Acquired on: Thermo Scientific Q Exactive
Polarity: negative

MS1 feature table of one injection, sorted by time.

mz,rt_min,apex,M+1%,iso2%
270.935,16.96,6.0e4,-,-
292.828,16.96,4.7e4,-,-
150.947,16.96,4.0e4,-,-
116.960,16.97,2.6e5,-,-
252.892,16.97,2.0e5,-,-
97.000,16.97,1.8e5,-,-
140.963,16.97,1.4e5,-,-
95.010,16.97,1.1e5,-,-
78.981,16.97,6.2e4,-,-
132.946,16.97,5.6e4,-,-
139.976,16.97,5.5e4,-,-
214.939,16.97,5.4e4,-,-
298.862,16.97,4.9e4,-,-
134.925,16.97,4.7e4,-,-
130.134,16.97,4.0e4,-,-
230.913,16.98,1.3e5,-,-
132.057,16.98,3.8e4,-,-
290.935,16.99,9.2e4,-,-
95.986,16.99,7.8e4,-,-
139.994,16.99,5.0e4,-,-
214.955,16.99,4.9e4,-,-
180.041,16.99,4.5e4,-,-
294.903,17.00,2.6e5,-,-
212.957,17.00,2.2e5,-,-
256.947,17.00,1.6e5,-,-
276.854,17.00,1.2e5,-,-
296.901,17.00,5.8e4,-,-
157.986,17.00,4.5e4,-,-
194.908,17.01,1.5e5,-,-
342.825,17.01,7.9e4,-,-
320.844,17.01,5.2e4,-,-
320.862,17.01,4.6e4,-,-
312.917,17.01,4.5e4,-,-
142.975,17.02,3.0e5,-,-
318.864,17.02,2.2e5,-,-
214.939,17.02,1.6e5,-,-
127.040,17.02,9.3e4,-,-
378.886,17.02,5.7e4,-,-
97.000,17.03,1.4e5,-,-
222.885,17.03,9.1e4,-,-
358.857,17.03,6.3e4,-,-
378.904,17.03,4.2e4,-,-
276.950,17.04,3.5e5,-,-
260.880,17.04,2.8e5,-,-
314.906,17.04,2.2e5,-,-
216.928,17.04,2.0e5,-,-
280.908,17.04,1.5e5,-,-
362.912,17.04,9.6e4,-,-
304.870,17.04,6.9e4,-,-
198.963,17.04,6.8e4,-,-
336.888,17.04,5.6e4,-,-
402.846,17.04,5.5e4,-,-
364.891,17.04,4.5e4,-,-
272.895,17.04,4.5e4,-,-
177.987,17.04,4.3e4,-,-
282.888,17.04,4.2e4,-,-
180.952,17.05,1.2e5,-,-
238.917,17.05,1.1e5,-,-
320.920,17.05,9.5e4,-,-
118.952,17.05,8.8e4,-,-
296.958,17.05,6.5e4,-,-
240.890,17.05,5.4e4,-,-
256.996,17.05,4.5e4,-,-
246.904,17.05,4.1e4,-,-
123.056,17.05,3.9e4,-,-
274.961,17.06,1.2e5,-,-
98.025,17.06,1.0e5,-,-
396.909,17.06,1.0e5,-,-
150.002,17.06,9.7e4,-,-
304.888,17.06,9.1e4,-,-
254.961,17.06,7.0e4,-,-
361.936,17.06,6.1e4,-,-
440.860,17.06,5.4e4,-,-
254.932,17.06,5.0e4,-,-
342.883,17.07,2.2e5,-,-
134.973,17.07,2.0e5,-,-
366.844,17.07,8.3e4,-,-
284.898,17.07,4.5e4,-,-
264.934,17.08,1.7e5,-,-
326.852,17.08,1.5e5,-,-
256.921,17.08,1.1e5,-,-
408.855,17.08,1.0e5,-,-
288.896,17.08,9.1e4,-,-
206.950,17.08,8.2e4,-,-
322.893,17.08,7.9e4,-,-
114.020,17.08,7.8e4,-,-
107.036,17.08,7.5e4,-,-
116.035,17.08,7.1e4,-,-
432.816,17.08,5.8e4,-,-
386.892,17.08,5.8e4,-,-
92.025,17.08,5.2e4,-,-
176.044,17.08,5.1e4,-,-
418.891,17.08,4.1e4,-,-
212.090,17.08,4.0e4,-,-
336.971,17.08,4.4e5,-,-
294.960,17.08,4.2e5,-,-
384.894,17.08,3.9e5,-,-
400.925,17.08,3.7e5,-,-
310.878,17.08,2.9e5,-,-
482.870,17.08,1.3e5,-,-
370.899,17.08,1.2e5,-,-
424.886,17.08,1.2e5,-,-
296.943,17.08,9.1e4,-,-
526.917,17.08,8.0e4,-,-
416.842,17.08,7.7e4,-,-
386.873,17.08,7.3e4,-,-
498.844,17.08,5.9e4,-,-
427.957,17.08,5.9e4,-,-
264.953,17.09,3.3e5,-,-
240.973,17.09,2.3e5,-,-
346.938,17.09,1.8e5,-,-
362.931,17.09,1.2e5,-,-
506.888,17.09,1.0e5,-,-
121.031,17.09,9.7e4,-,-
260.937,17.09,9.0e4,-,-
468.876,17.09,7.5e4,-,-
356.964,17.09,5.3e4,-,-
119.035,17.10,2.9e5,-,-
482.928,17.10,2.6e5,-,-
98.975,17.10,2.5e5,-,-
268.924,17.10,2.4e5,-,-
548.899,17.10,1.8e5,-,-
320.914,17.10,1.4e5,-,-
194.906,17.10,1.4e5,-,-
158.939,17.10,1.3e5,-,-
350.870,17.10,1.3e5,-,-
444.933,17.10,7.8e4,-,-
157.053,17.11,4.2e5,-,-
144.975,17.11,4.1e5,-,-
188.939,17.11,4.0e5,-,-
380.935,17.11,4.0e5,-,-
458.967,17.11,3.8e5,-,-
244.963,17.11,3.6e5,-,-
263.958,17.11,2.9e5,28,-
418.974,17.11,2.8e5,-,-
99.038,17.11,2.8e5,-,-
392.881,17.11,2.8e5,-,-
490.915,17.11,2.6e5,-,-
466.896,17.11,2.4e5,-,-
427.965,17.11,2.2e5,-,-
201.020,17.11,2.2e5,-,-
474.883,17.11,1.9e5,-,-
564.931,17.11,1.8e5,-,-
452.902,17.11,1.6e5,-,-
400.868,17.11,1.1e5,-,-
93.046,17.11,8.4e4,-,-
164.978,17.11,7.8e4,-,-
258.987,17.12,4.0e5,-,-
408.912,17.12,3.3e5,-,-
376.907,17.12,3.0e5,-,-
240.947,17.12,2.2e5,-,-
334.896,17.12,1.9e5,-,-
500.977,17.12,1.8e5,-,-
510.943,17.12,1.7e5,-,-
428.940,17.12,1.3e5,-,-
467.957,17.12,1.3e5,-,-
416.899,17.12,1.3e5,-,-
198.965,17.12,1.3e5,-,-
248.960,17.12,1.2e5,-,-
712.906,17.12,1.2e5,-,-
498.902,17.12,9.9e4,-,-
177.983,17.12,9.5e4,-,-
95.010,17.12,8.4e4,-,-
80.012,17.12,8.3e4,-,-
584.959,17.12,7.9e4,-,-
662.851,17.12,7.2e4,-,-
361.985,17.12,6.0e4,-,-
99.038,17.13,2.2e5,-,-
181.088,17.13,1.8e5,-,-
82.003,17.13,1.7e5,-,-
630.903,17.13,1.4e5,-,-
354.925,17.13,1.2e5,-,-
358.953,17.13,1.2e5,-,-
232.965,17.14,1.7e5,-,-
232.925,17.14,1.2e5,-,-
386.949,17.14,1.0e5,-,-
503.934,17.14,7.1e4,-,-
101.981,17.15,3.1e5,-,-
572.918,17.15,2.0e5,-,-
280.985,17.15,2.0e5,-,-
638.890,17.15,1.5e5,-,-
280.969,17.15,1.3e5,-,-
95.025,17.15,1.2e5,-,-
173.957,17.15,1.1e5,-,-
182.988,17.15,1.1e5,-,-
206.975,17.15,1.1e5,-,-
306.919,17.15,1.0e5,-,-
174.955,17.15,8.0e4,-,-
196.994,17.16,4.2e5,-,-
606.942,17.16,3.5e5,-,-
458.910,17.16,3.2e5,-,-
462.938,17.16,2.5e5,-,-
109.041,17.16,2.5e5,-,-
654.921,17.16,2.5e5,-,-
556.887,17.16,1.7e5,-,-
232.979,17.16,1.6e5,-,-
540.969,17.16,1.4e5,-,-
428.959,17.16,1.4e5,-,-
686.870,17.16,1.2e5,-,-
471.956,17.16,1.2e5,-,-
